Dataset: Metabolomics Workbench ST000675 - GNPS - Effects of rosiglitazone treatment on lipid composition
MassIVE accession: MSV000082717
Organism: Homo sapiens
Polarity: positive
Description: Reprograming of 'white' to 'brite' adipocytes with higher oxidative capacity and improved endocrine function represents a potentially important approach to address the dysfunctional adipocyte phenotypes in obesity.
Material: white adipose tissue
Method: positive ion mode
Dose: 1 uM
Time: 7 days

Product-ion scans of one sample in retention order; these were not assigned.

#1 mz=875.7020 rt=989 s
strong (>30%): 575.5018 576.5052 577.5178 578.5215 601.5176 602.5215
medium (5-30%): 603.5331 604.5368 858.7617 875.7076

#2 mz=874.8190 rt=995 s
strong (>30%): 575.5023 577.5178 601.5178
medium (5-30%): 603.5332 857.7520
weak (<5%): 576.5068

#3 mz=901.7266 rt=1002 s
strong (>30%): 601.5166 602.5202 604.5359
medium (5-30%): 603.5328 884.7733
weak (<5%): 600.5030

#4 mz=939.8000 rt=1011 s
strong (>30%): 939.8133
medium (5-30%): 854.7259 879.7404 881.7538
weak (<5%): 59.0643 857.7442 895.7175

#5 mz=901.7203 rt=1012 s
strong (>30%): 601.5178 602.5192 604.5353
medium (5-30%): 603.5342 884.7749 901.7251
weak (<5%): 600.5009

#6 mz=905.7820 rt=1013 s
strong (>30%): 603.5323 604.5367 605.5459 606.5512
medium (5-30%): 578.5256 601.5212 623.4964 625.5168 631.5639 632.5624
weak (<5%): 577.5197 888.8101

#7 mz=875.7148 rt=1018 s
strong (>30%): 575.5012 576.5043 577.5169 578.5183 601.5170 602.5200
medium (5-30%): 603.5310 604.5358 858.7582 875.7088

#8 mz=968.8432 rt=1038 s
strong (>30%): 883.7650 968.8538
medium (5-30%): 88.1132 910.7827
weak (<5%): 825.6776 908.7737

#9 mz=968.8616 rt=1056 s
strong (>30%): 883.7609 968.8560
medium (5-30%): 88.1152 908.7693
weak (<5%): 601.5222 825.6930 910.7736

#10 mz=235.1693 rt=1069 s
strong (>30%): 235.1677
medium (5-30%): 179.1095 218.1146
weak (<5%): 128.9558

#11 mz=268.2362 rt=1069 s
strong (>30%): 126.0922 143.1544 167.1532 209.1620 251.1848 268.2396
medium (5-30%): 59.0533 84.0777 152.1074 167.0815 185.1632 198.1496 250.1432
weak (<5%): 74.0972

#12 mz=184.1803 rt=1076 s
strong (>30%): 83.0004 101.0094 101.1088 124.0239 142.9379 184.1791
medium (5-30%): 84.0826 142.0847 143.0562
weak (<5%): 100.0393

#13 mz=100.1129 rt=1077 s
strong (>30%): 55.0584 83.0878 100.1140
medium (5-30%): 53.0441
weak (<5%): 58.0680 82.0685

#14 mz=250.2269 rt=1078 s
strong (>30%): 124.0870 166.1343 208.1788 250.2271
weak (<5%): 58.0678 84.0838 125.0668 125.1108 148.0814 150.0994 167.1145 167.1533 187.0643 215.1090 215.1287 233.1447 233.1846

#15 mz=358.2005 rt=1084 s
strong (>30%): 256.9640 341.0901
medium (5-30%): 152.0613 229.0417
weak (<5%): 191.9534

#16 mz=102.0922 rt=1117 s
strong (>30%): 60.0480 102.0924
medium (5-30%): 58.0686 60.0842 74.0990
